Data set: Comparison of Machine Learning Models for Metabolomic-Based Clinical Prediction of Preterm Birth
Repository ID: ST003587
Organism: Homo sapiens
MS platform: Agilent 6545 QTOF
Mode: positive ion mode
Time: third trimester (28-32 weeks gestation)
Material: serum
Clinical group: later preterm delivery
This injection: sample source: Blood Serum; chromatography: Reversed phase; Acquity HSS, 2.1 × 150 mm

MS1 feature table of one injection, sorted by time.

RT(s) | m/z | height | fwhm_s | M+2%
387 | 181.105 | 3.9e2 | 3 | -
387 | 121.966 | 3.3e2 | 11 | -
388 | 243.156 | 5.2e2 | 3 | -
388 | 293.195 | 3.4e2 | 3 | -
388 | 195.099 | 8.0e2 | 4 | -
388 | 397.229 | 4.3e2 | 7 | -
389 | 251.125 | 3.4e2 | 7 | -
389 | 279.119 | 3.0e2 | 4 | -
389 | 433.276 | 4.5e2 | 9 | -
390 | 329.156 | 4.1e2 | 6 | -
390 | 419.242 | 3.2e2 | 5 | -
391 | 238.177 | 8.9e2 | 4 | -
391 | 283.152 | 3.8e2 | 2 | -
392 | 304.027 | 3.8e2 | 2 | -
392 | 112.967 | 3.3e2 | 11 | -
392 | 943.988 | 2.9e2 | 3 | -
392 | 302.031 | 6.4e2 | 3 | -
392 | 69.515 | 2.6e2 | 3 | -
392 | 86.517 | 3.0e2 | 8 | -
393 | 441.254 | 3.7e2 | 3 | -
393 | 235.130 | 3.0e2 | 3 | -
394 | 477.302 | 7.1e2 | 9 | -
394 | 193.120 | 9.1e2 | 7 | -
394 | 432.255 | 4.6e2 | 5 | -
394 | 134.118 | 3.3e2 | 6 | -
394 | 118.943 | 3.3e2 | 4 | -
394 | 269.136 | 2.6e2 | 4 | -
395 | 219.099 | 4.4e2 | 3 | -
395 | 121.088 | 3.8e2 | 3 | -
395 | 100.112 | 3.3e2 | 4 | -
395 | 267.120 | 2.5e2 | 2 | -
395 | 148.112 | 1.0e3 | 3 | -
395 | 253.140 | 4.1e2 | 4 | -
396 | 74.975 | 2.8e2 | 6 | -
396 | 277.141 | 3.0e2 | 3 | -
396 | 521.328 | 8.4e2 | 9 | -
396 | 144.138 | 6.3e2 | 4 | -
396 | 236.162 | 3.3e2 | 3 | -
396 | 943.989 | 3.2e2 | 7 | -
397 | 263.125 | 7.1e2 | 7 | -
